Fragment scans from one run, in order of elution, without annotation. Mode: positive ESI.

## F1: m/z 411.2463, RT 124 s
{"ions": {"70.0657": 0.08, "84.0441": 0.06, "171.0507": 0.05, "171.1507": 0.11, "188.0688": 0.08, "197.1291": 0.13, "213.1234": 1.00, "214.1238": 0.12, "215.1387": 0.10, "235.1063": 0.05, "297.1084": 0.05, "312.1761": 0.05, "358.6642": 0.05, "384.1380": 0.06}}

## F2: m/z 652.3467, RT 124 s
{"ions": {"181.0978": 0.06, "207.1031": 0.06, "208.1065": 0.13, "213.1259": 0.08, "217.1176": 0.33, "276.1725": 0.10, "314.1721": 1.00, "315.1736": 0.21, "321.1966": 0.07, "322.1763": 0.16, "339.2027": 0.21, "427.2552": 0.09, "436.2572": 0.06, "634.3518": 0.12}}

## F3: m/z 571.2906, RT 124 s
{"ions": {"119.0807": 0.05, "132.1056": 0.05, "160.0783": 0.05, "197.1286": 0.14, "213.0894": 0.22, "215.1397": 0.20, "217.1319": 0.06, "229.1516": 0.08, "230.1127": 1.00, "231.1184": 0.11, "243.1406": 0.26, "245.1244": 0.07, "328.1374": 0.06, "428.2108": 0.07}}

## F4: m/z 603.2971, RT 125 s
{"ions": {"130.0506": 0.04, "136.0765": 0.10, "147.0761": 0.15, "148.0795": 0.03, "169.1319": 0.16, "197.1281": 0.21, "227.1045": 0.07, "233.1272": 0.07, "244.1293": 1.00, "245.1304": 0.17, "261.1257": 0.06, "360.1896": 0.05, "407.1919": 0.07, "504.2492": 0.03}}

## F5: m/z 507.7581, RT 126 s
{"ions": {"70.0647": 0.14, "181.0913": 0.25, "217.1181": 1.00, "218.1157": 0.16, "266.1243": 0.25, "295.1559": 0.18, "314.1715": 0.64, "318.1604": 0.16, "328.1721": 0.25, "345.1724": 0.35, "346.1529": 0.20, "363.1755": 0.47, "473.2281": 0.14, "474.2108": 0.48}}

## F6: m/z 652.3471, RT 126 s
{"ions": {"180.1094": 0.10, "208.1034": 0.15, "209.0983": 0.13, "211.1412": 0.07, "217.1164": 0.21, "276.1705": 0.07, "314.1687": 1.00, "315.1695": 0.13, "321.1905": 0.14, "322.1745": 0.20, "339.2054": 0.15, "391.2397": 0.08, "427.2541": 0.12, "634.3523": 0.09}}

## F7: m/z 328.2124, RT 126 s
{"ions": {"70.0657": 0.28, "72.0769": 0.11, "86.0958": 0.13, "116.0688": 0.15, "169.1276": 0.13, "181.0993": 0.16, "183.1508": 0.20, "208.1138": 0.13, "213.1248": 0.34, "214.1239": 0.12, "215.1375": 0.21, "229.1552": 1.00, "230.1587": 0.15, "322.1721": 0.20}}

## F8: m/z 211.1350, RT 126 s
{"ions": {"110.0630": 0.08, "138.1306": 0.21, "154.0739": 0.13, "167.0620": 0.07, "168.0673": 0.86, "169.0712": 0.15, "170.0665": 0.07, "179.0623": 0.13, "180.0614": 0.07, "183.0888": 0.35, "185.0651": 0.08, "196.0628": 0.29, "197.0715": 1.00, "198.0707": 0.08}}

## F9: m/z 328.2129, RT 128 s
{"ions": {"70.0666": 0.21, "86.0956": 0.07, "116.0723": 0.06, "169.1315": 0.12, "177.0628": 0.05, "181.0888": 0.05, "183.1445": 0.06, "213.1238": 0.09, "215.1375": 0.28, "216.0858": 0.05, "229.1532": 1.00, "230.1599": 0.09, "244.1835": 0.05, "322.1889": 0.05}}

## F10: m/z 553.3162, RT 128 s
{"ions": {"147.0748": 0.13, "183.1457": 0.15, "195.0779": 0.05, "196.0659": 0.05, "211.1412": 0.28, "212.1034": 0.20, "227.1044": 0.06, "229.1475": 0.07, "230.1196": 0.05, "244.1279": 1.00, "245.1319": 0.16, "282.2165": 0.07, "325.1860": 0.09, "327.1638": 0.10}}

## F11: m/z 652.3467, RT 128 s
{"ions": {"195.1110": 0.08, "207.1088": 0.07, "208.0988": 0.10, "209.0966": 0.11, "217.1130": 0.21, "276.1711": 0.14, "294.1814": 0.07, "314.1700": 1.00, "315.1685": 0.17, "322.1787": 0.15, "339.1961": 0.23, "340.2052": 0.07, "486.1735": 0.07, "634.3598": 0.08}}

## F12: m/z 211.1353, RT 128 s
{"ions": {"69.0874": 0.07, "86.0956": 0.12, "98.0496": 0.08, "152.0442": 0.08, "153.0676": 0.08, "154.0761": 0.11, "168.0703": 1.00, "169.0715": 0.14, "179.0567": 0.29, "182.0852": 0.14, "183.0877": 0.32, "196.0620": 0.65, "197.0689": 0.77, "198.0731": 0.09}}

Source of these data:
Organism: Pseudomonas aeruginosa
Mass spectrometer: microTOF LC
Run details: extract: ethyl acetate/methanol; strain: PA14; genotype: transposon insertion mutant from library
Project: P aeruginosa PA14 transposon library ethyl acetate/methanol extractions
